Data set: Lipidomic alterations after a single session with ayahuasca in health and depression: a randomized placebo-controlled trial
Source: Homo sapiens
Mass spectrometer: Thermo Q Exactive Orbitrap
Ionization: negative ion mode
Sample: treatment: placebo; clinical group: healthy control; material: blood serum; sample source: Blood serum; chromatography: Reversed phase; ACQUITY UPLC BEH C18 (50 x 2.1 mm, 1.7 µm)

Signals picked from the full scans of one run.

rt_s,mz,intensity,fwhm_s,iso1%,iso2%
800,203.092,3.2e5,6,-,-
800,297.008,2.6e5,8,-,-
800,678.958,2.4e5,9,-,-
800,149.009,2.4e5,18,-,-
800,396.931,2.3e5,13,-,-
800,328.885,2.2e5,6,-,-
801,483.001,3.9e5,14,-,-
801,274.971,3.8e5,13,-,-
801,206.980,3.1e5,17,-,-
801,212.129,2.4e5,26,-,-
801,198.113,2.0e5,4,-,-
801,305.161,1.7e5,4,-,-
801,378.058,1.4e5,6,-,-
801,376.954,2.9e5,13,-,-
801,327.181,2.7e5,6,-,-
801,260.946,2.6e5,12,-,-
801,500.938,2.4e5,5,-,-
802,342.949,3.4e5,9,-,-
802,301.078,3.2e5,32,-,-
802,433.019,3.0e5,6,-,-
802,144.111,2.6e5,11,-,-
802,172.142,2.3e5,10,-,-
802,141.061,2.1e5,22,-,-
803,558.988,4.5e5,16,-,-
803,424.952,3.0e5,17,-,-
803,785.007,2.8e5,14,-,-
803,220.981,2.6e5,8,-,-
803,510.967,2.4e5,6,-,-
803,352.978,2.2e5,3,-,-
803,498.966,3.5e5,8,-,-
803,560.988,3.1e5,13,-,-
803,122.061,2.7e5,10,-,-
803,205.962,2.6e5,11,-,-
803,255.949,2.6e5,9,-,-
803,188.005,2.3e5,18,-,-
804,672.935,4.6e5,11,-,-
804,596.957,4.4e5,15,-,-
804,462.969,3.9e5,8,-,-
804,452.940,3.0e5,6,-,-
804,188.972,2.7e5,12,-,-
804,832.912,2.4e5,10,-,-
804,232.979,2.1e5,13,-,-
804,346.961,1.9e5,6,-,-
804,740.920,1.8e5,7,-,-
804,460.974,1.6e5,8,-,-
805,141.011,4.4e5,18,-,-
805,610.995,4.3e5,15,-,-
805,580.969,3.6e5,12,-,-
805,270.975,3.0e5,9,-,-
805,418.970,2.6e5,7,-,-
805,652.930,2.3e5,6,-,-
805,192.995,1.6e5,6,-,-
806,754.937,4.6e5,7,-,-
806,552.970,4.4e5,10,-,-
806,778.587,4.0e5,9,-,-
806,524.023,3.5e5,12,-,-
806,189.979,3.3e5,17,-,-
806,519.031,3.2e5,16,-,-
806,196.951,2.5e5,20,-,-
806,412.950,2.5e5,10,-,-
806,450.198,2.5e5,7,-,-
806,127.997,2.3e5,16,-,-
806,231.018,1.5e5,5,-,-
806,590.938,4.0e5,13,-,-
806,542.992,2.9e5,17,-,-
806,362.015,2.9e5,13,-,-
806,750.910,2.8e5,6,-,-
806,584.991,2.8e5,6,-,-
806,351.016,2.7e5,14,-,-
806,634.974,2.0e5,7,-,-
806,211.134,1.7e5,4,-,-
807,738.959,4.2e5,8,-,-
807,509.005,3.7e5,10,-,-
807,510.918,3.5e5,7,-,-
807,541.002,3.2e5,5,-,-
807,217.020,3.2e5,7,-,-
807,814.944,2.9e5,11,-,-
807,819.595,2.9e5,8,-,-
807,285.994,2.5e5,16,-,-
807,330.947,2.0e5,7,-,-
807,413.219,1.7e5,12,-,-
807,296.065,1.4e5,15,-,-
808,224.993,4.6e5,24,-,-
808,854.976,4.3e5,16,-,-
808,618.977,4.1e5,9,-,-
808,336.966,3.5e5,15,-,-
808,492.961,3.2e5,19,-,-
808,361.980,2.7e5,12,-,-
808,157.035,2.7e5,23,-,-
808,617.959,2.6e5,10,-,-
808,159.015,2.6e5,8,-,-
808,773.977,2.5e5,17,-,-
808,352.918,2.4e5,9,-,-
808,764.974,2.4e5,7,-,-
809,234.976,4.7e5,23,-,-
809,204.026,4.0e5,15,-,-
809,536.974,3.6e5,14,-,-
809,344.039,3.6e5,13,-,-
809,383.014,3.4e5,24,-,-
809,682.012,3.1e5,15,-,-
809,583.029,2.6e5,9,-,-
809,525.019,2.5e5,15,-,-
809,572.941,2.2e5,5,-,-
809,687.572,2.0e5,13,-,-
809,345.228,1.7e5,6,-,-
809,371.171,1.5e5,18,-,-
809,748.920,3.9e5,9,-,-
809,425.040,3.5e5,10,-,-
809,830.920,3.1e5,7,-,-
809,502.988,2.9e5,14,-,-
809,535.956,2.7e5,9,-,-
809,409.163,2.5e5,12,-,-
809,353.137,2.3e5,9,-,-
809,509.252,2.2e5,11,-,-
809,389.218,1.8e5,14,-,-
809,657.957,1.8e5,7,-,-
810,219.999,4.1e5,16,-,-
810,732.943,3.4e5,12,-,-
810,363.008,3.2e5,13,-,-
810,503.024,2.9e5,10,-,-
810,763.012,2.7e5,5,-,-
810,380.005,2.5e5,12,-,-
810,276.931,2.4e5,9,-,-
810,359.207,2.3e5,9,-,-
810,346.001,2.3e5,12,-,-
810,196.994,1.4e5,9,-,-
811,361.990,3.4e5,21,-,-
811,345.034,3.2e5,20,-,-
811,494.224,2.9e5,12,-,-
811,401.218,2.6e5,12,-,-
811,423.179,2.5e5,10,-,-
811,519.280,2.4e5,9,-,-
811,536.271,2.1e5,5,-,-
811,860.992,1.8e5,7,-,-
811,377.989,1.7e5,7,-,-
811,502.028,3.6e5,8,-,-
811,365.137,2.6e5,13,-,-
811,630.958,2.0e5,5,-,-
811,247.014,1.8e5,4,-,-
812,245.103,2.3e5,9,-,-
812,236.971,2.2e5,20,-,-
812,419.229,2.0e5,14,-,-
812,517.302,1.5e5,7,-,-
813,449.098,2.6e5,12,-,-
813,379.988,2.4e5,12,-,-
813,433.244,2.1e5,12,-,-
813,198.113,1.7e5,7,-,-
814,375.166,2.2e5,10,-,-
814,217.025,2.1e5,13,-,-
814,287.114,2.0e5,4,-,-
814,136.863,3.7e5,14,-,-
814,371.208,2.9e5,11,-,-
814,312.172,2.9e5,9,-,-
814,475.255,2.8e5,17,-,-
814,691.974,2.6e5,13,-,-
814,459.260,2.5e5,12,-,-
814,447.224,2.3e5,10,-,-
814,547.312,2.2e5,5,-,-
814,501.307,2.1e5,4,-,-
814,343.176,1.9e5,4,-,-
814,419.265,1.6e5,12,-,-
814,218.043,1.5e5,13,-,-
814,126.905,1.1e5,7,-,-
815,217.020,3.3e5,7,-,-
815,333.155,2.9e5,17,-,-
815,473.276,2.8e5,9,-,-
815,489.270,2.6e5,12,-,-
815,216.982,2.6e5,8,-,-
815,433.208,2.6e5,10,-,-
815,445.244,2.6e5,14,-,-
815,457.244,2.2e5,8,-,-
815,457.280,2.2e5,9,-,-
815,478.229,2.1e5,11,-,-
815,533.296,2.1e5,7,-,-
815,417.249,1.9e5,13,-,-
815,363.202,1.8e5,7,-,-
816,403.197,2.8e5,7,-,-
816,275.150,2.4e5,7,-,-
816,185.028,2.2e5,11,-,-
816,403.234,2.1e5,8,-,-
816,283.191,1.9e5,6,-,-
816,451.044,1.8e5,5,-,-
816,387.166,1.8e5,8,-,-
816,503.286,1.7e5,9,-,-
816,361.187,1.7e5,10,-,-
816,183.033,1.4e5,4,-,-
816,375.239,1.4e5,11,-,-
816,531.280,1.4e5,5,-,-
816,431.266,1.3e5,5,-,-
817,202.997,3.0e5,15,-,-
817,467.205,2.5e5,9,-,-
817,475.291,1.7e5,7,-,-
817,230.028,1.3e5,5,-,-
817,491.249,1.3e5,7,-,-
817,391.197,1.9e5,9,-,-
817,403.270,1.7e5,4,-,-
817,197.082,1.4e5,4,-,-
817,226.145,1.3e5,6,-,-
817,209.004,1.2e5,11,-,-
817,470.278,1.0e5,7,-,-
818,141.011,3.8e5,9,-,-
818,125.900,3.1e5,12,-,-
818,212.129,1.5e5,5,-,-
818,237.993,1.3e5,4,-,-
819,145.087,1.7e5,13,-,-
819,471.260,1.4e5,4,-,-
819,199.053,1.2e5,5,-,-
819,301.166,1.7e5,10,-,-
819,289.129,1.4e5,7,-,-
819,225.113,1.4e5,7,-,-
819,367.029,1.4e5,7,-,-
820,131.071,2.0e5,15,-,-
820,429.249,1.8e5,7,-,-
820,167.071,1.7e5,7,-,-
820,627.018,1.6e5,5,-,-
820,241.144,1.5e5,12,-,-
820,422.936,1.3e5,6,-,-
820,301.129,1.3e5,7,-,-
820,606.985,1.3e5,7,-,-
820,405.213,1.2e5,5,-,-
820,215.165,9.0e4,4,-,-
820,273.098,8.4e4,8,-,-
821,140.973,1.6e5,10,-,-
821,361.979,1.4e5,4,-,-
821,319.140,1.1e5,5,-,-
821,301.202,9.1e4,12,-,-
822,141.062,1.8e5,14,-,-
822,141.011,3.8e5,9,-,-
822,125.900,3.7e5,9,-,-
822,141.025,1.5e5,15,-,-
823,173.082,2.8e5,8,-,-
823,247.014,2.6e5,7,-,-
823,224.023,1.7e5,7,-,-
823,146.983,8.5e4,7,-,-
823,113.024,8.0e4,10,-,-
824,174.002,3.0e5,7,-,-
824,171.027,2.0e5,8,-,-
824,434.933,9.3e4,8,-,-
825,440.937,1.6e5,4,-,-
825,100.934,1.2e5,11,-,-
825,358.934,4.2e5,5,-,-
825,141.012,2.2e5,7,-,-
825,313.238,1.1e5,10,-,-
825,598.927,8.0e4,5,-,-
826,352.917,3.4e5,6,-,-
826,178.963,3.0e5,8,-,-
826,434.920,2.5e5,6,-,-
826,282.948,1.5e5,5,-,-
826,178.951,1.5e5,4,-,-
826,172.106,8.2e4,11,-,-
827,117.019,2.9e5,6,-,-
827,216.909,1.3e5,4,-,-
827,147.963,1.2e5,11,-,-
827,336.859,1.2e5,5,-,-
828,214.833,1.0e5,6,-,-
828,201.997,9.6e4,5,-,-
828,204.993,9.0e4,12,-,-
828,212.835,8.6e4,7,-,-
828,212.129,8.2e4,4,-,-
828,243.196,7.3e4,3,-,-
828,103.040,7.1e4,4,-,-
828,260.873,9.8e4,5,-,-
828,819.593,8.6e4,13,-,-
829,396.930,7.8e4,8,-,-
830,415.197,8.0e4,7,-,-
830,163.076,6.9e4,7,-,-
831,148.970,2.2e5,13,-,-
831,436.929,7.6e4,6,-,-
831,311.259,7.5e4,7,-,-
831,248.080,7.0e4,7,-,-
831,412.896,7.5e4,7,-,-
832,158.912,8.1e4,8,-,-
